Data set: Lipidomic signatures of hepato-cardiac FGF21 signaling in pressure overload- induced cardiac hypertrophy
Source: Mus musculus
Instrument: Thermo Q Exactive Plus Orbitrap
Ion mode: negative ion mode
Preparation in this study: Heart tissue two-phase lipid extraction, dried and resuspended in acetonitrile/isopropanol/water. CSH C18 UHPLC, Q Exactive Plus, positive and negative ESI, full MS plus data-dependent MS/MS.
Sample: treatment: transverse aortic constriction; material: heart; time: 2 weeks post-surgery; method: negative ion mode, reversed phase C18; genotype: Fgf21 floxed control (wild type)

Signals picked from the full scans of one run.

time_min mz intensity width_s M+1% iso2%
1.25 308.9980 1.0e5 13 - -
1.25 340.8600 1.0e5 11 - -
1.25 186.9978 9.9e4 15 - -
1.25 333.0185 9.8e4 15 - -
1.25 405.0176 9.0e4 13 - -
1.25 212.9971 9.0e4 8 - -
1.25 417.0171 8.9e4 7 - -
1.25 624.3525 8.5e4 10 - -
1.25 616.3621 8.0e4 7 - -
1.25 509.0244 7.9e4 18 - -
1.25 413.0059 7.6e4 30 - -
1.25 336.9936 7.5e4 7 - -
1.25 397.0306 7.4e4 4 - -
1.25 587.0153 6.9e4 8 - -
1.25 681.0380 6.8e4 8 - -
1.27 255.2329 2.9e5 7 22 -
1.27 608.3186 2.2e5 7 39 -
1.27 670.2892 2.2e5 8 - -
1.27 444.3335 2.1e5 7 30 -
1.27 241.0102 1.8e5 13 - -
1.27 791.1853 1.4e5 9 - -
1.27 323.0137 1.2e5 10 - -
1.27 267.0063 9.5e4 5 - -
1.27 419.0331 9.1e4 16 - -
1.27 349.0135 8.9e4 26 - -
1.27 385.0116 8.8e4 13 - -
1.27 447.0278 8.7e4 30 - -
1.27 289.0118 8.7e4 30 - -
1.27 437.0236 8.6e4 10 - -
1.27 310.9965 8.4e4 9 - -
1.27 455.0145 8.3e4 34 - -
1.27 561.0374 8.3e4 32 - -
1.27 533.0433 8.2e4 11 - -
1.27 281.0057 8.1e4 34 - -
1.27 313.0121 7.7e4 8 - -
1.27 366.1145 7.4e4 5 - -
1.27 244.9852 7.3e4 16 - -
1.27 513.0188 7.3e4 11 - -
1.27 640.2560 7.1e4 6 - -
1.27 479.0337 7.0e4 16 - -
1.27 637.0316 6.6e4 7 - -
1.28 530.3028 3.0e5 7 24 -
1.28 401.0058 1.4e5 9 - -
1.28 189.0071 1.4e5 57 - -
1.28 319.0388 1.1e5 6 - -
1.28 273.0168 9.6e4 12 - -
1.28 540.7429 9.6e4 7 - -
1.28 245.0040 9.4e4 11 - -
1.28 337.0298 9.3e4 13 - -
1.28 315.0278 8.7e4 10 - -
1.28 1138.5877 8.6e4 5 - -
1.28 433.0121 8.4e4 15 - -
1.28 497.0248 8.2e4 10 - -
1.28 445.0117 8.0e4 7 - -
1.28 593.0438 7.8e4 13 - -
1.28 463.0226 7.6e4 29 - -
1.28 535.0222 7.6e4 9 - -
1.28 517.0313 7.4e4 10 - -
1.28 511.0401 7.3e4 29 - -
1.28 195.0062 7.2e4 7 - -
1.28 613.0501 7.0e4 7 - -
1.28 528.3103 6.9e4 8 - -
1.28 527.0352 6.7e4 7 - -
1.29 557.3214 1.6e5 6 - -
1.29 355.0204 1.4e5 15 - -
1.29 264.1607 1.2e5 10 - -
1.29 643.2542 1.2e5 8 - -
1.29 164.9956 9.5e4 7 - -
1.29 223.0193 9.2e4 11 - -
1.29 450.3595 8.6e4 12 - -
1.29 601.0297 7.8e4 5 - -
1.29 284.9970 7.6e4 15 - -
1.29 224.9980 7.6e4 31 - -
1.29 583.0397 6.9e4 13 - -
1.29 299.0134 6.7e4 7 - -
1.29 199.0015 6.7e4 15 - -
1.29 527.0151 6.5e4 16 - -
1.30 506.3252 2.3e5 8 34 -
1.30 947.6119 1.9e5 4 45 -
1.30 209.0035 1.2e5 16 - -
1.30 601.2076 1.0e5 4 - -
1.30 757.2342 9.3e4 7 50 -
1.30 197.0022 8.9e4 14 - -
1.30 793.1837 8.3e4 8 - -
1.30 230.9879 8.0e4 3 - -
1.30 238.9945 7.9e4 32 - -
1.30 501.0370 7.6e4 13 - -
1.30 511.0211 7.5e4 9 - -
1.30 190.9927 7.5e4 12 - -
1.30 358.9958 7.2e4 19 - -
1.30 615.0465 7.0e4 9 - -
1.30 447.0080 6.5e4 5 - -
1.30 215.0918 6.5e4 11 - -
1.31 188.9971 1.7e5 77 - -
1.31 387.0272 1.2e5 8 - -
1.31 229.0089 1.1e5 11 - -
1.31 392.8388 1.0e5 10 - -
1.31 192.9884 1.0e5 19 - -
1.31 180.9907 8.3e4 13 - -
1.31 162.9975 8.2e4 17 - -
1.31 575.0533 8.2e4 9 - -
1.31 417.0373 7.8e4 4 - -
1.31 532.2995 7.5e4 7 - -
1.31 397.0114 7.4e4 8 - -
1.31 298.8656 7.0e4 12 - -
1.31 276.9915 6.6e4 11 - -
1.31 286.9959 6.6e4 11 - -
1.32 714.2777 1.1e5 8 - -
1.32 351.0089 1.1e5 7 - -
1.32 214.9931 1.0e5 32 - -
1.32 431.0160 7.5e4 23 - -
1.32 477.0184 7.3e4 15 - -
1.32 331.0029 7.3e4 35 - -
1.32 629.0254 7.1e4 14 - -
1.32 188.0918 6.8e4 5 - -
1.32 385.0312 6.6e4 27 - -
1.33 259.0010 1.5e5 32 - -
1.33 221.0036 7.4e4 31 - -
1.33 556.3181 7.1e4 4 - -
1.33 215.0130 7.1e4 11 - -
1.34 470.3490 2.2e5 8 34 -
1.34 281.2489 2.1e5 7 - -
1.34 226.9943 1.3e5 13 - -
1.34 537.0180 7.2e4 14 - -
1.34 245.0040 6.9e4 3 - -
1.34 239.0143 6.6e4 13 - -
1.34 565.0492 6.5e4 21 - -
1.35 680.3253 8.9e4 9 - -
1.35 973.6277 7.3e4 5 - -
1.35 222.8838 7.1e4 7 - -
1.36 332.8273 1.4e5 14 - -
1.36 715.2760 1.2e5 9 - -
1.36 381.1962 7.5e4 5 - -
1.37 584.3577 3.8e5 7 34 -
1.37 390.2691 2.2e5 7 23 -
1.40 215.8453 3.3e5 26 - -
1.40 287.9039 2.1e5 27 - -
1.40 216.8455 7.9e4 26 - -
1.41 592.3627 2.6e5 12 34 -
1.41 229.8612 1.1e5 28 - -
1.41 256.9552 8.0e4 40 - -
1.42 349.8172 7.1e4 23 - -
1.42 259.9041 7.0e4 21 - -
1.43 524.3364 3.0e5 8 23 -
1.45 496.3053 8.2e4 5 - -
1.46 450.3596 1.6e5 7 - -
1.49 219.8322 1.2e5 24 - -
1.49 277.8749 8.2e4 23 - -
1.56 161.9124 1.1e5 24 - -
1.58 552.3679 1.1e5 8 35 -
1.58 580.3628 9.4e4 9 32 -
1.59 438.2995 6.5e4 7 - -
1.60 466.2942 2.0e5 8 - -
1.62 199.8637 8.3e4 22 - -
1.63 260.8990 1.2e5 22 - -
1.63 456.8331 7.3e4 25 - -
1.64 200.8509 1.7e5 23 - -
1.64 401.1431 1.2e5 6 - -
1.65 417.8764 7.6e4 20 - -
1.66 202.8582 7.6e4 11 - -
1.67 256.9064 2.2e5 22 - -
1.67 197.8558 7.9e4 23 - -
1.70 202.8563 3.7e5 12 - -
1.72 202.8621 9.6e4 22 - -
1.72 242.9057 8.7e4 22 - -
1.73 401.8813 2.3e5 23 - -
1.73 377.1431 1.1e5 5 - -
1.74 301.9558 7.3e4 4 - -
1.75 187.1060 8.7e4 71 - -
1.75 320.9982 8.1e4 37 - -
1.77 406.1458 1.8e5 5 - -
1.77 820.2149 1.7e5 9 46 -
1.77 437.0232 8.6e4 14 - -
1.77 519.0270 6.7e4 25 - -
1.78 682.3401 3.3e5 8 43 -
1.78 508.3310 2.4e5 7 40 -
1.78 636.3501 1.8e5 8 35 -
1.78 558.3337 1.6e5 8 - -
1.78 819.2166 1.3e5 9 - -
1.78 212.9970 1.2e5 6 - -
1.78 200.1185 1.2e5 136 - -
1.78 671.2859 1.0e5 9 - -
1.78 162.9976 9.3e4 25 - -
1.78 257.0052 9.2e4 10 - -
1.78 307.0024 8.2e4 15 - -
1.78 585.3522 8.1e4 8 - -
1.78 455.0143 7.8e4 24 - -
1.78 245.0040 7.6e4 7 - -
1.78 363.0093 7.5e4 11 - -
1.78 365.0248 6.7e4 24 - -
1.79 250.9948 1.3e5 79 - -
1.79 698.3204 1.1e5 8 - -
1.79 230.9881 9.3e4 6 - -
1.79 289.0119 8.7e4 25 - -
1.79 401.0057 8.2e4 9 - -
1.79 561.0375 8.1e4 8 - -
1.79 333.0186 7.8e4 25 - -
1.80 341.8579 3.1e5 13 - -
1.80 343.8533 1.3e5 14 - -
1.80 373.0111 1.2e5 25 - -
